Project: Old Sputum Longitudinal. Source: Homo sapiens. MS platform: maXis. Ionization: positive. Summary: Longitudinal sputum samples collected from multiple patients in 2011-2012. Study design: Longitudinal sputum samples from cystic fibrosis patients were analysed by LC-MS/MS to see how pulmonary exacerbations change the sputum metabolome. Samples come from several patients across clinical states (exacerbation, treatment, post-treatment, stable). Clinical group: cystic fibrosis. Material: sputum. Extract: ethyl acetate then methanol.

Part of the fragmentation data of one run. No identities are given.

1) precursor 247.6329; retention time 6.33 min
1) 118.9147 / 28
2) 136.9234 / 100
3) 150.0825 / 23
4) 154.9375 / 90
5) 171.0545 / 23
6) 172.9461 / 41
7) 175.9470 / 27
8) 186.0968 / 25
9) 193.9595 / 24
10) 194.9555 / 31
11) 227.0700 / 25
12) 238.0341 / 28
13) 245.1246 / 26
14) 246.1318 / 25

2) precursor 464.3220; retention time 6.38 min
1) 155.0069 / 52
2) 177.1343 / 18
3) 239.1192 / 16
4) 292.2965 / 100
5) 293.3005 / 49
6) 294.3094 / 44
7) 294.3396 / 17
8) 295.3096 / 24
9) 310.3080 / 48
10) 312.3219 / 18
11) 327.2728 / 17
12) 384.2156 / 16
13) 386.9777 / 20
14) 390.2716 / 25

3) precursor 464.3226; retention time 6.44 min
1) 142.0188 / 9
2) 155.0049 / 14
3) 287.0113 / 8
4) 292.2947 / 100
5) 293.2979 / 38
6) 294.3116 / 44
7) 295.3126 / 19
8) 310.3070 / 43
9) 312.3205 / 17
10) 327.2839 / 9
11) 390.2734 / 22
12) 391.2809 / 6
13) 415.7790 / 6
14) 446.3027 / 11

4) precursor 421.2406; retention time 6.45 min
1) 146.9773 / 47
2) 159.1360 / 25
3) 203.0418 / 34
4) 214.9096 / 22
5) 221.0523 / 48
6) 222.0555 / 29
7) 222.9220 / 28
8) 293.1342 / 21
9) 321.1364 / 30
10) 322.1455 / 25
11) 405.0019 / 25
12) 405.1684 / 33
13) 419.2723 / 100
14) 421.2420 / 23

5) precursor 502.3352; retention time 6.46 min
1) 165.0863 / 31
2) 184.0719 / 53
3) 239.1006 / 37
4) 239.9720 / 33
5) 288.8783 / 32
6) 296.0471 / 33
7) 357.1564 / 31
8) 383.0854 / 31
9) 437.2125 / 34
10) 443.2538 / 33
11) 443.3030 / 33
12) 444.2513 / 87
13) 445.2789 / 31
14) 461.2613 / 100

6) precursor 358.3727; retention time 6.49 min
1) 105.0270 / 50
2) 106.0767 / 100
3) 148.9002 / 54
4) 158.0310 / 62
5) 182.1177 / 48
6) 184.0749 / 60
7) 221.0899 / 58
8) 249.0463 / 52
9) 290.8902 / 51
10) 313.1919 / 48
11) 338.3508 / 47
12) 341.2350 / 55
13) 341.3603 / 66
14) 356.3545 / 75

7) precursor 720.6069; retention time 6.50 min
1) 89.0548 / 8
2) 117.0829 / 10
3) 157.0920 / 8
4) 184.0669 / 100
5) 186.0669 / 12
6) 291.1617 / 8
7) 291.2296 / 8
8) 341.2975 / 8
9) 385.0931 / 8
10) 580.5371 / 9
11) 599.8796 / 8
12) 622.7670 / 10
13) 644.8748 / 9
14) 655.3091 / 8

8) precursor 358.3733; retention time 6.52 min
1) 106.0807 / 100
2) 136.9202 / 37
3) 153.0512 / 47
4) 201.0332 / 42
5) 254.2793 / 41
6) 289.9512 / 41
7) 290.8937 / 46
8) 295.0517 / 50
9) 296.3230 / 37
10) 312.2527 / 45
11) 314.3528 / 51
12) 340.3567 / 89
13) 341.3608 / 80
14) 356.3383 / 36

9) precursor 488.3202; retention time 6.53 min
1) 121.0800 / 28
2) 135.1172 / 27
3) 176.9898 / 66
4) 177.9905 / 29
5) 195.0003 / 56
6) 208.1043 / 28
7) 236.1349 / 28
8) 287.1192 / 28
9) 319.3093 / 30
10) 365.3083 / 45
11) 429.2823 / 54
12) 445.2626 / 100
13) 446.2768 / 31
14) 447.2793 / 59

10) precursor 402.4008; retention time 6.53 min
1) 123.0760 / 10
2) 149.0411 / 20
3) 159.0080 / 11
4) 161.9569 / 10
5) 209.0180 / 11
6) 235.1607 / 11
7) 241.9795 / 11
8) 243.0329 / 10
9) 271.2867 / 11
10) 302.1475 / 12
11) 326.1357 / 12
12) 340.3526 / 100
13) 341.3560 / 23
14) 364.1435 / 10

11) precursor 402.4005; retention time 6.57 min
1) 84.9793 / 9
2) 91.1152 / 10
3) 130.0817 / 10
4) 133.0920 / 10
5) 158.9303 / 13
6) 184.0669 / 10
7) 194.9807 / 10
8) 308.8553 / 10
9) 324.2200 / 10
10) 340.3543 / 100
11) 342.3627 / 22
12) 358.2187 / 10
13) 384.3823 / 14
14) 388.1564 / 10

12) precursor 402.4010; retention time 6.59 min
1) 96.0829 / 9
2) 124.9904 / 8
3) 196.9832 / 11
4) 254.8570 / 9
5) 275.9994 / 9
6) 312.3229 / 8
7) 321.2188 / 8
8) 337.2054 / 9
9) 340.3559 / 100
10) 341.3568 / 30
11) 342.3771 / 8
12) 370.2738 / 10
13) 384.3811 / 21
14) 400.3746 / 8

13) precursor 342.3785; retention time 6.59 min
1) 146.1165 / 72
2) 148.0711 / 84
3) 156.1658 / 73
4) 163.0094 / 76
5) 163.0652 / 75
6) 173.0117 / 66
7) 174.1813 / 84
8) 175.1887 / 84
9) 189.0697 / 76
10) 228.2258 / 66
11) 230.2449 / 100
12) 231.2443 / 73
13) 274.8801 / 84
14) 280.9696 / 67

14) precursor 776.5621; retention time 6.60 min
1) 113.1255 / 14
2) 184.0677 / 84
3) 185.0739 / 14
4) 275.1143 / 14
5) 380.3430 / 26
6) 396.2174 / 14
7) 419.1832 / 100
8) 420.1860 / 35
9) 421.1918 / 18
10) 637.5650 / 15
11) 642.7750 / 14
12) 648.2929 / 16
13) 677.3040 / 16
14) 729.2162 / 14

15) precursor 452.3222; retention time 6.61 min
1) 98.9812 / 6
2) 123.1091 / 6
3) 155.0061 / 9
4) 184.1532 / 7
5) 224.2041 / 7
6) 257.1363 / 6
7) 266.9556 / 6
8) 280.2955 / 100
9) 281.2986 / 22
10) 282.2918 / 6
11) 298.3054 / 27
12) 299.3125 / 19
13) 378.2732 / 7
14) 422.8185 / 6

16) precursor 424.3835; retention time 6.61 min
1) 114.0097 / 71
2) 136.9249 / 76
3) 143.0568 / 74
4) 144.0938 / 73
5) 154.9375 / 95
6) 184.0642 / 73
7) 201.9313 / 76
8) 221.1018 / 86
9) 240.2649 / 86
10) 315.2304 / 95
11) 346.2073 / 100
12) 371.3849 / 82
13) 383.2605 / 73
14) 416.8059 / 89

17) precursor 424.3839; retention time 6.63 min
1) 105.0637 / 70
2) 136.9202 / 73
3) 166.9422 / 70
4) 169.0516 / 61
5) 179.0298 / 94
6) 184.0695 / 100
7) 208.1244 / 64
8) 223.9539 / 69
9) 240.0213 / 64
10) 249.1186 / 77
11) 323.2247 / 77
12) 351.8682 / 79
13) 355.1937 / 67
14) 402.1840 / 77

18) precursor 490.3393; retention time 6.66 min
1) 145.9916 / 30
2) 155.0019 / 47
3) 173.0720 / 31
4) 176.9850 / 38
5) 184.0696 / 41
6) 262.2501 / 31
7) 318.3151 / 100
8) 320.3300 / 89
9) 336.3220 / 66
10) 338.3417 / 36
11) 340.3429 / 31
12) 445.2676 / 77
13) 446.2678 / 31
14) 455.6912 / 29

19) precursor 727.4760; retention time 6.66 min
1) 104.0993 / 52
2) 134.0855 / 59
3) 147.1019 / 57
4) 147.9816 / 51
5) 156.9749 / 52
6) 184.0760 / 100
7) 294.9390 / 49
8) 299.2702 / 50
9) 337.2761 / 84
10) 349.1901 / 51
11) 350.9024 / 52
12) 450.1614 / 52
13) 472.2234 / 49
14) 496.2259 / 50

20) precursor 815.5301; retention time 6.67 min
1) 104.1034 / 22
2) 135.0017 / 22
3) 184.0661 / 100
4) 207.9936 / 33
5) 341.3015 / 36
6) 341.3383 / 24
7) 441.2319 / 23
8) 486.2692 / 23
9) 489.2527 / 27
10) 543.0399 / 24
11) 546.3484 / 32
12) 577.1870 / 24
13) 630.5518 / 22
14) 631.5964 / 24

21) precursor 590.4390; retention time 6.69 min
1) 50.9049 / 47
2) 133.0800 / 74
3) 165.0854 / 100
4) 191.1024 / 48
5) 221.1403 / 47
6) 248.2057 / 43
7) 271.1982 / 43
8) 278.2185 / 55
9) 282.1549 / 43
10) 292.2279 / 50
11) 301.1390 / 44
12) 341.2978 / 45
13) 391.2277 / 47
14) 435.2346 / 44

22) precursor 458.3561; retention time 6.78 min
1) 72.9577 / 27
2) 121.0585 / 100
3) 133.0810 / 80
4) 165.0839 / 44
5) 229.0983 / 21
6) 246.1069 / 29
7) 248.2104 / 23
8) 265.0800 / 25
9) 273.2169 / 21
10) 291.2263 / 43
11) 371.1540 / 26
12) 372.2672 / 21
13) 387.3728 / 26
14) 415.1300 / 23

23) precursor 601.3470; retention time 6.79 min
1) 98.9752 / 6
2) 155.0031 / 20
3) 156.0067 / 6
4) 261.1975 / 6
5) 271.0442 / 6
6) 285.2740 / 6
7) 289.8123 / 8
8) 295.0858 / 6
9) 307.1723 / 6
10) 331.2276 / 7
11) 335.0659 / 8
12) 341.3028 / 100
13) 342.3053 / 18
14) 598.3768 / 9

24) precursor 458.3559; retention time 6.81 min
1) 121.0559 / 78
2) 122.0595 / 46
3) 147.0706 / 86
4) 147.1116 / 51
5) 165.0853 / 70
6) 174.1441 / 49
7) 199.0887 / 46
8) 209.1122 / 93
9) 227.1361 / 57
10) 247.2013 / 100
11) 291.2266 / 73
12) 321.0894 / 50
13) 373.0124 / 48
14) 420.2392 / 64

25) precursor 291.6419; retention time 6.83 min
1) 98.9693 / 33
2) 101.9285 / 38
3) 124.9905 / 34
4) 130.9922 / 55
5) 136.9235 / 99
6) 139.0258 / 40
7) 154.9387 / 33
8) 180.9490 / 60
9) 184.0699 / 98
10) 190.9539 / 32
11) 200.9937 / 35
12) 210.9659 / 54
13) 228.9734 / 100
14) 240.0275 / 33

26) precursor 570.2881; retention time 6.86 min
1) 104.1005 / 20
2) 146.9782 / 20
3) 216.9846 / 34
4) 230.0751 / 23
5) 234.9921 / 35
6) 285.9910 / 21
7) 298.3039 / 22
8) 367.3092 / 22
9) 465.2315 / 100
10) 466.2319 / 28
11) 480.2247 / 20
12) 483.2400 / 100
13) 484.2580 / 44
14) 513.3137 / 23

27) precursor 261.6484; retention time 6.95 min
1) 99.9674 / 34
2) 102.9192 / 22
3) 110.0967 / 25
4) 118.9130 / 38
5) 136.9234 / 100
6) 139.1666 / 26
7) 154.9348 / 66
8) 157.1195 / 32
9) 172.9436 / 22
10) 180.9543 / 29
11) 190.9566 / 46
12) 192.9547 / 31
13) 210.9612 / 21
14) 217.0791 / 22

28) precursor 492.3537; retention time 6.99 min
1) 95.0786 / 16
2) 100.1147 / 17
3) 139.1243 / 14
4) 142.0211 / 16
5) 155.0043 / 43
6) 169.1758 / 14
7) 171.0103 / 14
8) 320.3267 / 100
9) 321.3331 / 35
10) 339.2974 / 14
11) 347.9567 / 16
12) 436.9460 / 14
13) 455.1474 / 14
14) 465.3568 / 19

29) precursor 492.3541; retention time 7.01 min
1) 98.9772 / 17
2) 109.0928 / 10
3) 155.0043 / 11
4) 215.1750 / 10
5) 232.9357 / 10
6) 233.0602 / 10
7) 238.0741 / 10
8) 297.1982 / 10
9) 320.3277 / 100
10) 321.3264 / 41
11) 338.3373 / 57
12) 339.3378 / 15
13) 474.3326 / 14
14) 492.3486 / 15

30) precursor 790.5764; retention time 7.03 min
1) 79.1104 / 16
2) 172.1152 / 16
3) 184.0683 / 100
4) 341.3160 / 17
5) 391.2708 / 15
6) 399.2170 / 28
7) 412.3256 / 15
8) 459.1290 / 15
9) 461.2886 / 15
10) 558.4068 / 16
11) 604.5411 / 19
12) 605.5488 / 71
13) 606.5480 / 68
14) 637.3514 / 18

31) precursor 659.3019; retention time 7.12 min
1) 133.0788 / 94
2) 184.0724 / 78
3) 232.7355 / 88
4) 302.2515 / 100
5) 326.2115 / 77
6) 338.3457 / 91
7) 392.7800 / 86
8) 401.1995 / 80
9) 490.3097 / 80
10) 516.7771 / 80
11) 557.3339 / 77
12) 583.2255 / 77
13) 583.3841 / 77
14) 643.2298 / 85

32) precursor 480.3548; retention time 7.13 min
1) 116.0498 / 25
2) 148.9854 / 22
3) 173.0197 / 24
4) 184.0805 / 26
5) 225.1197 / 24
6) 269.0076 / 22
7) 308.3258 / 100
8) 309.3274 / 42
9) 325.1701 / 22
10) 326.3411 / 33
11) 327.1463 / 26
12) 327.3492 / 22
13) 477.3115 / 44
14) 478.3156 / 32

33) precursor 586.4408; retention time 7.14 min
1) 104.1007 / 100
2) 111.9374 / 51
3) 184.0658 / 56
4) 263.1982 / 51
5) 268.9912 / 52
6) 270.2792 / 56
7) 304.2539 / 49
8) 329.2332 / 60
9) 330.2014 / 49
10) 343.1566 / 62
11) 352.2231 / 52
12) 359.1721 / 49
13) 365.4204 / 51
14) 525.3208 / 61

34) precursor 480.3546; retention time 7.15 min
1) 188.9962 / 10
2) 196.9165 / 9
3) 244.1200 / 10
4) 268.1568 / 10
5) 286.0014 / 10
6) 290.0328 / 9
7) 308.3255 / 100
8) 309.3307 / 19
9) 310.3400 / 11
10) 326.3387 / 29
11) 337.8848 / 10
12) 340.2881 / 10
13) 399.3210 / 9
14) 477.3215 / 17

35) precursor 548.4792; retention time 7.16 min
1) 66.0315 / 22
2) 120.9532 / 21
3) 201.0476 / 26
4) 219.1721 / 33
5) 244.0951 / 21
6) 270.2756 / 100
7) 271.2784 / 39
8) 305.2096 / 34
9) 373.0532 / 22
10) 437.2337 / 22
11) 461.2594 / 24
12) 463.2527 / 21
13) 525.1736 / 21
14) 536.3387 / 21

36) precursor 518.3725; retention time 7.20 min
1) 87.0702 / 25
2) 98.9773 / 31
3) 142.0226 / 21
4) 260.9181 / 19
5) 261.0981 / 18
6) 327.1356 / 20
7) 346.3419 / 100
8) 347.3467 / 30
9) 361.2074 / 18
10) 364.3506 / 38
11) 423.2158 / 20
12) 444.3217 / 18
13) 445.3350 / 26
14) 515.4120 / 17

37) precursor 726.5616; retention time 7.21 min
1) 184.0685 / 91
2) 279.2816 / 34
3) 306.2910 / 33
4) 307.2790 / 53
5) 337.2700 / 100
6) 363.2849 / 49
7) 363.3109 / 37
8) 373.2164 / 38
9) 376.2368 / 46
10) 392.2951 / 40
11) 542.4849 / 38
12) 585.5271 / 62
13) 661.2926 / 35
14) 666.4820 / 36

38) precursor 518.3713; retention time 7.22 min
1) 105.0597 / 36
2) 199.0915 / 19
3) 237.9668 / 18
4) 251.2523 / 18
5) 317.1125 / 19
6) 319.2099 / 18
7) 346.3443 / 100
8) 347.3445 / 32
9) 364.3522 / 71
10) 364.4246 / 20
11) 365.3553 / 33
12) 416.9360 / 18
13) 481.2588 / 18
14) 500.8814 / 19

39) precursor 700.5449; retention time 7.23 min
1) 97.0939 / 5
2) 147.0971 / 5
3) 184.0691 / 100
4) 185.0708 / 8
5) 265.2550 / 5
6) 279.2671 / 6
7) 322.8744 / 5
8) 337.2712 / 18
9) 338.2762 / 16
10) 364.2536 / 7
11) 506.2835 / 5
12) 613.7987 / 5
13) 637.3946 / 6
14) 659.2841 / 9

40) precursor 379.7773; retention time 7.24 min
1) 95.0773 / 50
2) 124.9949 / 58
3) 164.9048 / 61
4) 176.1136 / 49
5) 250.0837 / 48
6) 296.6841 / 67
7) 297.0749 / 56
8) 303.1547 / 50
9) 331.2118 / 100
10) 343.1786 / 53
11) 359.2851 / 46
12) 361.0333 / 48
13) 363.2974 / 58
14) 372.2674 / 55

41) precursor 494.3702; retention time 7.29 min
1) 125.1283 / 6
2) 142.0163 / 10
3) 155.0052 / 10
4) 170.0775 / 6
5) 184.9099 / 7
6) 230.2318 / 7
7) 297.3388 / 7
8) 322.3436 / 100
9) 323.3473 / 27
10) 330.1757 / 6
11) 338.1988 / 7
12) 340.3560 / 16
13) 340.4013 / 7
14) 420.3219 / 13

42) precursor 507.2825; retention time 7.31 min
1) 130.9932 / 86
2) 230.1474 / 71
3) 240.0922 / 71
4) 321.2070 / 89
5) 333.6809 / 95
6) 334.3438 / 71
7) 343.0937 / 74
8) 369.8184 / 89
9) 372.2634 / 72
10) 381.9452 / 83
11) 407.1788 / 71
12) 446.9463 / 74
13) 467.1637 / 100
14) 505.3258 / 95

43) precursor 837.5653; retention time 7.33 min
1) 147.1019 / 10
2) 184.0664 / 25
3) 313.7098 / 10
4) 366.1356 / 9
5) 478.3171 / 10
6) 507.2685 / 100
7) 508.2722 / 36
8) 509.2645 / 16
9) 578.5020 / 10
10) 652.5317 / 22
11) 655.5659 / 12
12) 659.2931 / 12
13) 834.4690 / 10
14) 834.5921 / 14

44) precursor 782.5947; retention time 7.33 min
1) 129.8435 / 7
2) 135.0340 / 7
3) 146.9827 / 8
4) 184.0679 / 100
5) 244.2502 / 7
6) 337.2660 / 23
7) 389.2998 / 16
8) 392.2908 / 7
9) 421.2735 / 6
10) 483.4521 / 6
11) 507.2561 / 10
12) 645.4209 / 7
13) 723.5026 / 11
14) 729.9579 / 8

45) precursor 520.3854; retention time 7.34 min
1) 120.9618 / 36
2) 168.0598 / 34
3) 181.0401 / 39
4) 253.1386 / 33
5) 292.8891 / 34
6) 303.3072 / 39
7) 318.9612 / 38
8) 337.1950 / 32
9) 346.3402 / 35
10) 348.3569 / 100
11) 349.4096 / 34
12) 355.2314 / 31
13) 466.3577 / 36
14) 469.7063 / 37

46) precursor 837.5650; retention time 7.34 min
1) 184.0679 / 23
2) 367.1376 / 6
3) 404.7778 / 7
4) 414.8384 / 7
5) 507.2693 / 100
6) 508.2723 / 41
7) 509.2685 / 10
8) 585.1968 / 6
9) 602.6023 / 6
10) 655.5905 / 8
11) 660.4075 / 6
12) 694.6613 / 6
13) 757.5526 / 6
14) 769.5756 / 7

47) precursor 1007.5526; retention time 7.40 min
1) 365.1422 / 16
2) 366.3597 / 16
3) 480.4379 / 16
4) 520.3712 / 34
5) 521.3837 / 18
6) 523.2457 / 100
7) 524.0786 / 17
8) 524.2463 / 63
9) 525.2490 / 22
10) 530.3048 / 20
11) 562.4403 / 19
12) 660.2837 / 17
13) 677.2981 / 17
14) 766.5575 / 15

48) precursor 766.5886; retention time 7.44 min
1) 88.9855 / 6
2) 110.9963 / 5
3) 146.9760 / 6
4) 157.9687 / 5
5) 184.0683 / 100
6) 185.0724 / 5
7) 259.1054 / 5
8) 338.2650 / 6
9) 407.2875 / 5
10) 437.1891 / 6
11) 561.5295 / 5
12) 695.8836 / 5
13) 708.4973 / 12
14) 709.5236 / 30

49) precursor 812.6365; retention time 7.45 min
1) 63.0647 / 7
2) 104.1197 / 9
3) 122.0694 / 8
4) 176.7981 / 7
5) 184.0683 / 100
6) 185.0719 / 10
7) 186.0705 / 7
8) 207.9935 / 18
9) 208.9894 / 6
10) 266.0041 / 7
11) 303.1063 / 6
12) 340.2805 / 7
13) 571.1826 / 7
14) 810.6015 / 9

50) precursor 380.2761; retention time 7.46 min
1) 181.9516 / 75
2) 201.1520 / 87
3) 211.2014 / 100
4) 261.1529 / 86
5) 267.1673 / 79
6) 314.2074 / 76
7) 314.2709 / 70
8) 321.0827 / 70
9) 332.2039 / 81
10) 336.1318 / 71
11) 337.2306 / 83
12) 339.2211 / 78
13) 350.2733 / 79
14) 372.2640 / 78

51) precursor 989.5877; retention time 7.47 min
1) 158.9581 / 33
2) 290.1515 / 32
3) 327.8127 / 31
4) 350.1579 / 33
5) 353.1725 / 33
6) 353.2650 / 44
7) 355.1306 / 33
8) 487.1696 / 31
9) 494.8979 / 38
10) 512.8185 / 36
11) 657.9615 / 29
12) 659.2852 / 100
13) 660.2961 / 51
14) 711.2936 / 30

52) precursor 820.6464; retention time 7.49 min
1) 138.0519 / 11
2) 184.0690 / 100
3) 277.8409 / 13
4) 346.1896 / 10
5) 348.3622 / 10
6) 490.6936 / 10
7) 517.2300 / 10
8) 615.4176 / 11
9) 641.8033 / 10
10) 673.8616 / 11
11) 757.5703 / 10
12) 812.9277 / 11
13) 818.5995 / 10
14) 820.6460 / 10

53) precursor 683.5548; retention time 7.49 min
1) 150.0609 / 10
2) 274.0929 / 10
3) 299.2019 / 10
4) 321.2148 / 11
5) 326.2155 / 12
6) 353.2640 / 100
7) 354.2680 / 22
8) 361.2116 / 11
9) 391.1773 / 10
10) 425.4048 / 12
11) 426.1971 / 11
12) 495.2744 / 10
13) 615.4127 / 11
14) 681.4073 / 10

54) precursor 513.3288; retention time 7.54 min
1) 98.9758 / 12
2) 155.0033 / 13
3) 200.0865 / 8
4) 268.2672 / 8
5) 285.1908 / 7
6) 323.0889 / 8
7) 341.0258 / 8
8) 341.3022 / 100
9) 341.3401 / 12
10) 342.3085 / 15
11) 455.2835 / 8
12) 477.2859 / 7
13) 484.7305 / 7
14) 511.3547 / 7

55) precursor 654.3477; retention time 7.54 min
1) 176.0845 / 31
2) 194.1010 / 28
3) 276.0657 / 29
4) 339.2722 / 51
5) 353.2580 / 39
6) 369.1779 / 42
7) 369.2219 / 31
8) 466.0741 / 29
9) 490.0671 / 28
10) 553.2828 / 33
11) 554.2332 / 32
12) 581.2374 / 100
13) 598.2667 / 70
14) 637.3032 / 37

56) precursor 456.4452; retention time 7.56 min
1) 110.0925 / 23
2) 159.0156 / 23
3) 200.1900 / 23
4) 201.0220 / 23
5) 222.9785 / 23
6) 227.1943 / 23
7) 256.2629 / 29
8) 259.1149 / 25
9) 283.2573 / 100
10) 294.7272 / 27
11) 320.6546 / 25
12) 337.2046 / 26
13) 389.7063 / 25
14) 392.2003 / 25

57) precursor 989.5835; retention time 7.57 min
1) 152.0511 / 21
2) 194.8890 / 24
3) 221.1196 / 19
4) 260.0702 / 23
5) 353.3215 / 23
6) 385.9997 / 21
7) 478.3515 / 20
8) 496.3734 / 19
9) 571.1754 / 20
10) 659.2888 / 100
11) 660.2808 / 28
12) 660.3563 / 19
13) 744.5759 / 20
14) 768.6540 / 23

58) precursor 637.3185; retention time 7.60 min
1) 304.2532 / 11
2) 313.1784 / 15
3) 324.2526 / 9
4) 337.0250 / 12
5) 353.2634 / 9
6) 391.0747 / 8
7) 393.0784 / 18
8) 429.7446 / 9
9) 494.1854 / 9
10) 525.1810 / 51
11) 549.5739 / 8
12) 581.2414 / 100
13) 582.2418 / 28
14) 583.2401 / 22

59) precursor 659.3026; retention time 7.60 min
1) 144.0701 / 100
2) 273.9774 / 95
3) 330.1835 / 98
4) 330.2486 / 87
5) 350.2583 / 92
6) 352.3092 / 86
7) 353.0714 / 97
8) 363.0551 / 84
9) 403.3105 / 87
10) 495.0836 / 84
11) 501.3273 / 89
12) 518.7193 / 83
13) 533.8352 / 100
14) 643.5984 / 89

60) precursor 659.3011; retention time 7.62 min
1) 157.1521 / 71
2) 188.1028 / 100
3) 319.1924 / 72
4) 331.2654 / 88
5) 339.2855 / 67
6) 363.2258 / 71
7) 411.7447 / 72
8) 414.2191 / 89
9) 495.2563 / 75
10) 527.3004 / 82
11) 541.3218 / 72
12) 581.2671 / 72
13) 639.3154 / 89
14) 644.3810 / 74

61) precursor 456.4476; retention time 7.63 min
1) 145.0940 / 11
2) 154.9352 / 14
3) 197.9760 / 10
4) 200.1966 / 100
5) 201.1963 / 27
6) 254.2416 / 13
7) 261.0853 / 11
8) 271.8017 / 13
9) 282.9344 / 12
10) 283.2597 / 79
11) 284.2603 / 20
12) 314.1862 / 14
13) 332.2184 / 10
14) 393.7784 / 11

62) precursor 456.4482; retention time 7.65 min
1) 102.0833 / 10
2) 113.8718 / 13
3) 127.0656 / 10
4) 144.9934 / 11
5) 195.9571 / 10
6) 200.1944 / 100
7) 218.2094 / 18
8) 241.9704 / 11
9) 283.2593 / 76
10) 284.2716 / 17
11) 289.0510 / 10
12) 310.7150 / 10
13) 313.2083 / 18
14) 367.1950 / 10

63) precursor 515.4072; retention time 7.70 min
1) 112.0216 / 3
2) 231.1381 / 10
3) 238.1633 / 3
4) 240.1416 / 5
5) 316.6699 / 3
6) 331.2144 / 3
7) 343.2745 / 3
8) 348.3552 / 4
9) 350.2537 / 100
10) 350.7553 / 47
11) 350.8975 / 4
12) 351.2579 / 9
13) 351.7584 / 3
14) 474.3270 / 3

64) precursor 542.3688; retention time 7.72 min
1) 133.0852 / 24
2) 176.9873 / 27
3) 194.9974 / 25
4) 213.0645 / 23
5) 319.1913 / 22
6) 337.1937 / 23
7) 374.3759 / 39
8) 380.2791 / 25
9) 463.9034 / 25
10) 479.1967 / 22
11) 481.3000 / 27
12) 499.3109 / 100
13) 499.3741 / 21
14) 500.3256 / 45

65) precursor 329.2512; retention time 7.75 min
1) 105.0637 / 45
2) 120.0836 / 45
3) 123.1091 / 54
4) 133.1012 / 100
5) 158.0335 / 51
6) 165.9847 / 55
7) 183.1125 / 52
8) 187.1378 / 50
9) 189.1545 / 46
10) 214.9678 / 58
11) 229.0561 / 55
12) 295.1917 / 53
13) 313.1920 / 56
14) 326.3692 / 47

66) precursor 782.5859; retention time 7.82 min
1) 97.0627 / 9
2) 124.9906 / 6
3) 146.9774 / 8
4) 151.0422 / 8
5) 184.0683 / 100
6) 337.2692 / 9
7) 343.2021 / 7
8) 389.3025 / 13
9) 390.3081 / 8
10) 392.2830 / 7
11) 460.2260 / 6
12) 642.6248 / 7
13) 723.4995 / 7
14) 724.4868 / 14

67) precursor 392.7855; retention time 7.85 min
1) 84.0830 / 26
2) 158.9604 / 26
3) 162.9408 / 45
4) 184.0729 / 26
5) 261.1590 / 32
6) 270.1606 / 27
7) 279.1718 / 29
8) 288.1821 / 40
9) 303.1955 / 27
10) 313.2006 / 41
11) 313.2343 / 33
12) 321.2070 / 100
13) 327.1592 / 30
14) 331.2099 / 37

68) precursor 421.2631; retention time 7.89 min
1) 110.0989 / 57
2) 137.1300 / 57
3) 153.0482 / 100
4) 162.9436 / 69
5) 163.0071 / 86
6) 183.2340 / 69
7) 265.2650 / 66
8) 309.1329 / 63
9) 311.1361 / 57
10) 321.0969 / 73
11) 327.1466 / 67
12) 344.1970 / 62
13) 361.2416 / 66
14) 421.2628 / 73

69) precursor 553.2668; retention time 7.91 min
1) 137.0579 / 48
2) 225.1201 / 50
3) 227.0856 / 69
4) 232.9271 / 55
5) 235.1581 / 48
6) 262.1346 / 53
7) 295.1891 / 51
8) 336.2670 / 55
9) 353.2437 / 56
10) 358.1366 / 50
11) 419.1857 / 100
12) 479.3297 / 62
13) 499.2051 / 52
14) 513.3506 / 56

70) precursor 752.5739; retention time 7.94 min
1) 184.0690 / 100
2) 185.0709 / 20
3) 279.2708 / 13
4) 313.2738 / 11
5) 337.2716 / 19
6) 340.2886 / 12
7) 341.2031 / 13
8) 363.2914 / 25
9) 364.2791 / 14
10) 387.2873 / 23
11) 573.4895 / 14
12) 611.5372 / 43
13) 612.5419 / 15
14) 613.5389 / 21

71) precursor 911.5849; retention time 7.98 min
1) 283.0135 / 4
2) 313.8968 / 2
3) 446.3495 / 2
4) 461.1779 / 2
5) 546.2886 / 2
6) 550.5208 / 2
7) 553.2540 / 100
8) 554.2584 / 33
9) 554.3364 / 2
10) 555.2607 / 14
11) 556.2606 / 2
12) 571.2279 / 3
13) 691.3287 / 2
14) 909.5358 / 2

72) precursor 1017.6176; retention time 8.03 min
1) 381.2923 / 25
2) 382.2921 / 11
3) 383.2643 / 11
4) 392.0071 / 8
5) 444.2542 / 8
6) 659.2128 / 8
7) 659.2875 / 100
8) 659.3878 / 7
9) 659.6130 / 7
10) 660.0391 / 8
11) 660.2898 / 57
12) 661.3012 / 17
13) 677.3211 / 7
14) 690.2213 / 7

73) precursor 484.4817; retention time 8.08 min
1) 137.1207 / 22
2) 200.1967 / 34
3) 201.1992 / 35
4) 221.1613 / 24
5) 228.2252 / 79
6) 246.2410 / 28
7) 256.2622 / 40
8) 257.2675 / 39
9) 283.2615 / 100
10) 311.2932 / 49
11) 312.2883 / 39
12) 331.0988 / 21
13) 357.7900 / 23
14) 466.4828 / 24

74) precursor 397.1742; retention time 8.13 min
1) 124.9949 / 40
2) 131.0798 / 33
3) 133.0989 / 35
4) 210.1038 / 60
5) 268.1499 / 36
6) 289.0676 / 36
7) 317.1797 / 36
8) 331.2117 / 100
9) 333.2486 / 33
10) 337.2045 / 32
11) 339.2206 / 55
12) 368.6562 / 40
13) 371.2458 / 39
14) 395.3190 / 34

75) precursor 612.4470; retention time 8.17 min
1) 104.0996 / 16
2) 117.0852 / 18
3) 121.0953 / 18
4) 139.1080 / 17
5) 205.1073 / 16
6) 307.2665 / 15
7) 325.7084 / 22
8) 327.2268 / 18
9) 332.2833 / 15
10) 424.3213 / 17
11) 467.2732 / 15
12) 553.3589 / 100
13) 554.3630 / 38
14) 612.4389 / 21

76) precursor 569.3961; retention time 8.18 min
1) 184.0696 / 30
2) 277.1703 / 100
3) 279.1864 / 79
4) 280.1919 / 28
5) 295.6740 / 22
6) 327.1585 / 27
7) 329.1724 / 41
8) 337.1958 / 25
9) 391.7827 / 21
10) 416.3065 / 21
11) 464.3463 / 27
12) 519.4349 / 20
13) 527.3391 / 33
14) 529.3576 / 22

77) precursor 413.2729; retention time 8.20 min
1) 105.0576 / 36
2) 171.0051 / 48
3) 181.0775 / 38
4) 223.9629 / 41
5) 295.2021 / 42
6) 301.1327 / 100
7) 325.9633 / 38
8) 335.1654 / 35
9) 338.2100 / 59
10) 343.1986 / 39
11) 372.2750 / 48
12) 386.2850 / 38
13) 411.2276 / 40
14) 411.2921 / 41

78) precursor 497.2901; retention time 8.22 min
1) 168.9377 / 53
2) 177.1606 / 63
3) 200.1342 / 48
4) 212.2026 / 53
5) 215.1020 / 49
6) 225.1135 / 63
7) 229.1494 / 47
8) 270.2670 / 63
9) 293.0455 / 54
10) 335.2145 / 81
11) 359.2472 / 49
12) 441.2152 / 63
13) 442.2216 / 100
14) 451.2635 / 53

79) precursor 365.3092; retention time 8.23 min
1) 112.9796 / 36
2) 113.0557 / 42
3) 116.9559 / 42
4) 130.9955 / 100
5) 167.0887 / 60
6) 200.1371 / 60
7) 251.1229 / 74
8) 268.1596 / 49
9) 279.1783 / 58
10) 305.0315 / 44
11) 305.3060 / 47
12) 320.3232 / 58
13) 357.2175 / 40
14) 359.2623 / 44

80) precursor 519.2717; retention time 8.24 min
1) 111.0171 / 48
2) 155.0960 / 59
3) 203.1175 / 50
4) 239.0974 / 54
5) 248.1298 / 100
6) 299.0635 / 58
7) 341.2388 / 56
8) 350.3750 / 67
9) 381.3076 / 58
10) 457.3189 / 59
11) 464.3439 / 65
12) 465.3557 / 72
13) 490.3637 / 65
14) 517.3387 / 50

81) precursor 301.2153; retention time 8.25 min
1) 109.0927 / 50
2) 113.0529 / 100
3) 122.0077 / 35
4) 126.1297 / 33
5) 171.2081 / 33
6) 201.7672 / 17
7) 203.1884 / 47
8) 284.1165 / 43
9) 286.1759 / 31
10) 295.1780 / 36
11) 299.1530 / 49

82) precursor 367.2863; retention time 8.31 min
1) 105.0638 / 69
2) 127.0633 / 59
3) 141.0200 / 67
4) 214.0355 / 64
5) 235.0753 / 64
6) 287.1361 / 74
7) 297.2018 / 74
8) 303.1928 / 60
9) 321.2090 / 58
10) 339.2243 / 62
11) 343.2302 / 62
12) 358.2639 / 74
13) 359.2382 / 100
14) 365.2454 / 65

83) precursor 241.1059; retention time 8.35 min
1) 65.9022 / 61
2) 83.0155 / 39
3) 130.9957 / 100
4) 131.0253 / 55
5) 134.9879 / 52
6) 138.9744 / 45
7) 149.0024 / 37
8) 159.1111 / 53
9) 181.0804 / 58
10) 197.1119 / 47
11) 203.0753 / 51
12) 212.1305 / 61
13) 239.1531 / 40

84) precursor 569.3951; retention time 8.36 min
1) 205.1930 / 17
2) 265.2520 / 26
3) 277.1742 / 100
4) 278.1740 / 46
5) 279.1896 / 65
6) 280.1852 / 25
7) 313.1722 / 29
8) 327.1554 / 47
9) 328.1636 / 22
10) 329.1716 / 50
11) 359.2477 / 19
12) 426.3199 / 17
13) 527.3416 / 27
14) 569.3889 / 19

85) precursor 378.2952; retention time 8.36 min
1) 93.0666 / 35
2) 97.0940 / 38
3) 115.0959 / 38
4) 155.0038 / 42
5) 156.9676 / 36
6) 173.1323 / 45
7) 183.2070 / 35
8) 185.0005 / 60
9) 321.2063 / 42
10) 338.1886 / 43
11) 339.2148 / 100
12) 341.3004 / 94
13) 342.3081 / 36
14) 378.2955 / 48

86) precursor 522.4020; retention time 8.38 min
1) 155.0042 / 20
2) 331.2160 / 11
3) 345.2026 / 10
4) 350.3747 / 100
5) 350.9213 / 7
6) 351.3807 / 21
7) 368.3880 / 23
8) 369.3860 / 17
9) 378.8956 / 7
10) 448.3613 / 9
11) 449.3475 / 7
12) 496.2795 / 7
13) 519.2568 / 9
14) 520.3290 / 7

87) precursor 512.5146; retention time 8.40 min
1) 198.9598 / 7
2) 255.2323 / 8
3) 256.2602 / 91
4) 257.2632 / 25
5) 259.8173 / 8
6) 273.0133 / 7
7) 274.2623 / 11
8) 283.2598 / 100
9) 284.2622 / 27
10) 285.1742 / 11
11) 303.1896 / 8
12) 355.2242 / 7
13) 367.1684 / 7
14) 372.7784 / 8

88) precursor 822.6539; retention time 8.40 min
1) 184.0688 / 100
2) 185.0680 / 14
3) 397.8988 / 6
4) 418.2943 / 6
5) 438.2951 / 6
6) 537.2975 / 6
7) 642.8918 / 6
8) 754.5301 / 6
9) 756.5441 / 8
10) 757.3395 / 6
11) 759.0816 / 6
12) 760.5258 / 6
13) 819.6093 / 9
14) 820.6220 / 7

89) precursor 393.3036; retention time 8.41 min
1) 149.0161 / 100
2) 162.9404 / 67
3) 163.9661 / 49
4) 179.0567 / 49
5) 252.9552 / 53
6) 264.2646 / 53
7) 319.1912 / 65
8) 321.2025 / 78
9) 331.2102 / 99
10) 337.1953 / 62
11) 339.1623 / 47
12) 341.2099 / 55
13) 348.2208 / 51
14) 357.2281 / 72

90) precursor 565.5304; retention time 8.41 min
1) 174.9934 / 12
2) 277.1732 / 100
3) 278.1754 / 16
4) 279.1889 / 42
5) 295.1956 / 13
6) 313.1875 / 16
7) 323.2273 / 17
8) 327.1563 / 68
9) 327.2617 / 13
10) 328.1873 / 14
11) 329.1721 / 21
12) 391.2084 / 13
13) 417.8143 / 12
14) 478.3311 / 17

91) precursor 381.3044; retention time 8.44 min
1) 97.0920 / 21
2) 112.0256 / 24
3) 113.0177 / 30
4) 130.9924 / 36
5) 134.9878 / 31
6) 145.0149 / 26
7) 149.0063 / 22
8) 223.0445 / 45
9) 302.7912 / 22
10) 324.2266 / 38
11) 341.2342 / 100
12) 342.2568 / 28
13) 344.2299 / 27
14) 359.2479 / 28
